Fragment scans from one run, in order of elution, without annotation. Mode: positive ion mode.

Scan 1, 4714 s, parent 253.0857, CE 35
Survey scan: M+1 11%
95.086 = 6 / 96.993 = 7 /
99.038 = 5 / 107.029 = 4 /
122.971 = 5 / 129.998 = 4 /
133.965 = 9 / 150.997 = 100 /
152.042 = 14 / 153.886 = 6 /
157.135 = 5 / 160.973 = 8 /
193.178 = 9 / 195.090 = 8 /
197.159 = 4 / 210.143 = 5 /
217.214 = 16 / 225.224 = 44 /
233.881 = 6 / 235.078 = 63 /
238.011 = 11 / 239.153 = 4

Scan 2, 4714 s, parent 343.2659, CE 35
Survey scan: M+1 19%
307.241 = 6 / 325.257 = 100

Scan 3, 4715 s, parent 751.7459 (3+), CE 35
991.165 = 44 / 1756.282 = 11 /
1897.979 = 11 / 1907.767 = 27 /
1911.931 = 53 / 1946.390 = 11 /
1948.880 = 27 / 1953.749 = 10 /
1963.572 = 100 / 1967.784 = 14 /
1970.017 = 34 / 1975.953 = 24 /
1978.784 = 10 / 1982.178 = 46 /
1985.039 = 14 / 1988.438 = 29 /
1990.386 = 43 / 1991.713 = 13 /
1992.629 = 14 / 1994.649 = 9 /
1997.091 = 50 / 1999.718 = 10

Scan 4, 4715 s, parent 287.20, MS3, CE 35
85.020 = 12 / 94.627 = 14 /
96.937 = 24 / 108.813 = 14 /
110.825 = 16 / 121.066 = 92 /
123.028 = 52 / 124.925 = 15 /
133.193 = 18 / 135.116 = 16 /
136.921 = 42 / 138.859 = 45 /
147.079 = 54 / 149.252 = 19 /
161.138 = 60 / 179.104 = 24 /
203.148 = 66 / 221.277 = 35 /
223.208 = 30 / 227.358 = 24 /
259.212 = 38 / 269.327 = 100

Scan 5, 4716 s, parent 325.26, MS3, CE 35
95.041 = 9 / 108.942 = 5 /
129.023 = 5 / 137.214 = 12 /
141.190 = 4 / 142.915 = 6 /
150.176 = 7 / 151.024 = 6 /
165.310 = 5 / 171.380 = 4 /
185.201 = 4 / 197.097 = 11 /
217.106 = 5 / 219.214 = 10 /
225.173 = 6 / 239.146 = 5 /
247.151 = 23 / 251.271 = 4 /
279.022 = 4 / 283.260 = 7 /
289.552 = 4 / 307.274 = 100

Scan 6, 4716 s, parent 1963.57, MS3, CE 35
1807.473 = 44 / 1849.724 = 12 /
1869.695 = 31 / 1870.963 = 12 /
1882.344 = 60 / 1897.316 = 27 /
1907.217 = 12 / 1915.143 = 22 /
1918.455 = 83 / 1920.422 = 15 /
1921.879 = 12 / 1927.741 = 37 /
1929.653 = 80 / 1934.088 = 63 /
1937.198 = 20 / 1938.469 = 9 /
1940.463 = 68 / 1945.594 = 93 /
1948.844 = 11 / 1952.104 = 53 /
1956.044 = 46 / 1958.881 = 100

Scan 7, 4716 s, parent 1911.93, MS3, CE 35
1620.286 = 17 / 1698.595 = 19 /
1809.479 = 16 / 1810.420 = 38 /
1822.724 = 22 / 1827.703 = 28 /
1859.652 = 44 / 1863.956 = 25 /
1867.205 = 79 / 1877.470 = 12 /
1878.082 = 18 / 1881.645 = 14 /
1882.751 = 35 / 1889.595 = 23 /
1896.573 = 18 / 1897.667 = 19 /
1899.219 = 21 / 1901.159 = 23 /
1902.549 = 19 / 1905.850 = 47 /
1906.793 = 100 / 1908.728 = 16

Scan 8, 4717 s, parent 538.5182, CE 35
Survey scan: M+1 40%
238.173 = 4 / 329.125 = 7 /
371.445 = 8 / 378.737 = 4 /
450.474 = 6 / 454.464 = 8 /
475.231 = 2 / 507.254 = 3 /
520.423 = 100 / 521.342 = 9

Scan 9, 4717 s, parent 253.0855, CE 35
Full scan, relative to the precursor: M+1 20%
94.889 = 4 / 105.056 = 4 /
124.834 = 3 / 146.878 = 5 /
151.036 = 79 / 151.985 = 14 /
155.191 = 6 / 161.114 = 7 /
163.177 = 7 / 164.985 = 9 /
165.893 = 4 / 168.950 = 4 /
182.893 = 8 / 189.047 = 8 /
190.069 = 3 / 191.180 = 8 /
193.048 = 6 / 217.088 = 30 /
226.239 = 3 / 235.264 = 100 /
238.035 = 33 / 239.031 = 4

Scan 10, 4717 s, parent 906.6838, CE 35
435.405 = 60 / 534.239 = 60 /
565.249 = 50 / 582.783 = 100 /
627.056 = 22 / 704.754 = 45 /
744.062 = 38 / 871.871 = 91

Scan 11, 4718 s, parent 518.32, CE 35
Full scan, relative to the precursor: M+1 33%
184.026 = 75 / 189.233 = 4 /
222.875 = 3 / 273.220 = 2 /
464.765 = 4 / 500.497 = 100

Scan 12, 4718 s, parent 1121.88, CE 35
425.719 = 14 / 517.533 = 100 /
751.152 = 52 / 890.245 = 63 /
990.102 = 76 / 1008.148 = 42 /
1032.342 = 43 / 1064.393 = 64 /
1094.625 = 29 / 1095.993 = 20

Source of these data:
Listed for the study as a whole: food metagenome, blank sample
Instrument: LTQ-FT (Thermo Fisher Scientific)
Sample: organism: food metagenome; food: Cheese (Parmesan)
Study: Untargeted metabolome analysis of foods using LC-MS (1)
